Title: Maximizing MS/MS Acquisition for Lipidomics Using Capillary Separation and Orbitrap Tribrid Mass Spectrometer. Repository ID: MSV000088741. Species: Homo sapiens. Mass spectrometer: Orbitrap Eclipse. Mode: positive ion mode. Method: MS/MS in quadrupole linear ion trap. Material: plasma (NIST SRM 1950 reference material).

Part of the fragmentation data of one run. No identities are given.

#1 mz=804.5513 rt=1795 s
strong (>30%): 621.573 184.066 745.504
medium (5-30%): 146.988 86.118 184.990 599.590 313.314
weak (<5%): 551.415 489.274 663.447 621.172 495.254 186.018

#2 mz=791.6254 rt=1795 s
strong (>30%): 314.278 184.094
medium (5-30%): 185.063 774.354 186.041 732.580 86.090
weak (<5%): 608.481 147.035 602.563 187.040 492.401 314.815 491.413

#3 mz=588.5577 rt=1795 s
strong (>30%): 299.267 570.529 346.331
medium (5-30%): 272.293 95.105 225.088 371.838 135.116 398.947 109.113 70.916 356.837 283.179 413.650

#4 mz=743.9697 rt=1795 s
strong (>30%): 184.020 538.879 620.905 511.788 496.915
medium (5-30%): 412.795 454.718 469.414 469.939 470.445 399.874 525.834 213.094 619.969

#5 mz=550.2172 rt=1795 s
strong (>30%): 384.787 426.756 356.773
medium (5-30%): 468.956 497.278 441.344 240.045 239.083 222.962 222.044 221.102 241.006 496.379 510.992

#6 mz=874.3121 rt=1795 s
strong (>30%): 315.257 184.075 314.319
medium (5-30%): 185.073
weak (<5%): 314.802 86.108 305.870 816.711 104.060 201.028 87.027 714.609 604.850 575.406

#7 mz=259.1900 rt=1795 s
strong (>30%): 122.952 101.023 111.022 95.112 128.974 241.114 217.037 68.946 81.089 54.910 148.992 175.170 213.122 56.991

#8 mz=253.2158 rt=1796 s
strong (>30%): 197.112 99.031 141.049 57.009 95.100 123.103 228.906 97.032 179.021
medium (5-30%): 71.081 81.003 85.063 151.062 109.129

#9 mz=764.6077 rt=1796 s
strong (>30%): 184.043 184.973
medium (5-30%): 623.600 186.030 705.462 102.118 640.547 491.353 575.551 262.292
weak (<5%): 467.315 279.331 147.061 187.185

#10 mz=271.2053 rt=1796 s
strong (>30%): 142.088 88.085 147.025 57.015 109.066 229.116 95.022 70.984 69.085
medium (5-30%): 130.022 123.110 160.977 201.223 197.060

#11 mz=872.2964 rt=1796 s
strong (>30%): 813.616 689.596
medium (5-30%): 184.001 146.944 86.111 667.672 97.038
weak (<5%): 814.292 85.061 268.267 546.346 621.814 80.937 699.831

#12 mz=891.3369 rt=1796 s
strong (>30%): 314.339 184.079
medium (5-30%): 874.339 185.078 747.395 806.636 86.089
weak (<5%): 623.684 146.919 125.056 774.544 104.116 445.183 624.235

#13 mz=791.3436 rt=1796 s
strong (>30%): 184.049
medium (5-30%): 315.377 733.540 775.333
weak (<5%): 86.081 609.540 651.604 185.061 124.988 185.945 587.644 104.106 70.990 147.036

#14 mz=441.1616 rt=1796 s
strong (>30%): 99.090
medium (5-30%): 352.062 159.025 381.340 385.066 265.165 329.059 370.965 181.064
weak (<5%): 110.992 56.929 97.072 356.911 109.142

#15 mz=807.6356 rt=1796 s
strong (>30%): 184.090
medium (5-30%): 624.600 185.038 748.574 807.639 86.079
weak (<5%): 602.580 146.941 124.972 623.556

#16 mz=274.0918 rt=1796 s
strong (>30%): 121.128 256.149 97.005
medium (5-30%): 123.102 196.978 56.899 257.151 195.902 172.016 81.003 109.109 68.918 122.070 179.058

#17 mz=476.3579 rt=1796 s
strong (>30%): 239.041 225.014 221.095 299.000 369.131 295.120 148.981 167.004 381.301
medium (5-30%): 281.050 313.067 226.976 355.096 72.943

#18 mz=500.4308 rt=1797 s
strong (>30%): 73.961
medium (5-30%): 203.098 444.289
weak (<5%): 102.084 185.017 71.028 429.160 387.239 280.723 314.269 270.087 68.990 261.124 181.041

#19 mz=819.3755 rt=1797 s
strong (>30%): 184.080
medium (5-30%): 760.505 636.555 639.715 185.107 802.425 86.014
weak (<5%): 356.289 621.791 282.325 186.123 801.287 146.980 759.485

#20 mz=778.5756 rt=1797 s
strong (>30%): 184.050 595.570 387.278 719.582
medium (5-30%): 86.087 146.999 186.115 761.227 637.680 185.135 392.232 573.520 571.598 88.040

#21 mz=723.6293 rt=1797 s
strong (>30%): 599.602 146.922
medium (5-30%): 577.455 540.480 664.450 705.649 687.544 184.072 185.046 109.110 95.115 551.314 427.347 123.102

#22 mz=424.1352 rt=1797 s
strong (>30%): 99.057
medium (5-30%): 353.679 89.073 353.150 354.048 123.098 201.964 157.121 85.980 143.140 56.922 85.097 101.064 216.046

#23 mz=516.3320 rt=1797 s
strong (>30%): 355.252 119.131 327.074 127.125 135.068
medium (5-30%): 396.044 460.264 132.948 226.178 121.010 124.075 225.061 74.056 470.545

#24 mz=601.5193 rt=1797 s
strong (>30%): 95.102 81.082 83.004 67.031 97.133 135.046 121.078 107.031 109.063 69.006 265.206
medium (5-30%): 177.101 263.197 93.065

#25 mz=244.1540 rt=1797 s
strong (>30%): 83.068 54.975
medium (5-30%): 73.031 159.938 216.091 188.015 112.095 84.886 197.866
weak (<5%): 141.976 131.967 170.025 121.075 113.007

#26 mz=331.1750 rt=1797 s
strong (>30%): 98.985
medium (5-30%): 108.017 313.244 229.036 81.043 56.938 148.964 71.018 271.109 90.968 177.095 175.044 83.087 257.213

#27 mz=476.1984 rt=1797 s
strong (>30%): 142.096 372.155 222.191 300.958 149.003 371.083
medium (5-30%): 225.054 223.136 241.150 88.076 461.366 202.150 297.033 227.078

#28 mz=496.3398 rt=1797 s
strong (>30%): 183.987 104.126 496.334
medium (5-30%): 440.264 478.392 384.178 383.087
weak (<5%): 439.292 313.316 328.121 258.142 327.092 419.294 60.027

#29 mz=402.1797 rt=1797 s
strong (>30%): 296.101 226.001 225.062 99.038 240.077 239.096 300.119 221.082 222.163
medium (5-30%): 314.119 149.021 171.041 100.100 167.035

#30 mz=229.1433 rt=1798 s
strong (>30%): 100.057 69.094
medium (5-30%): 108.065 150.984 54.987 95.129 115.021 109.051 83.094 114.108 56.998 211.052 66.998 105.003
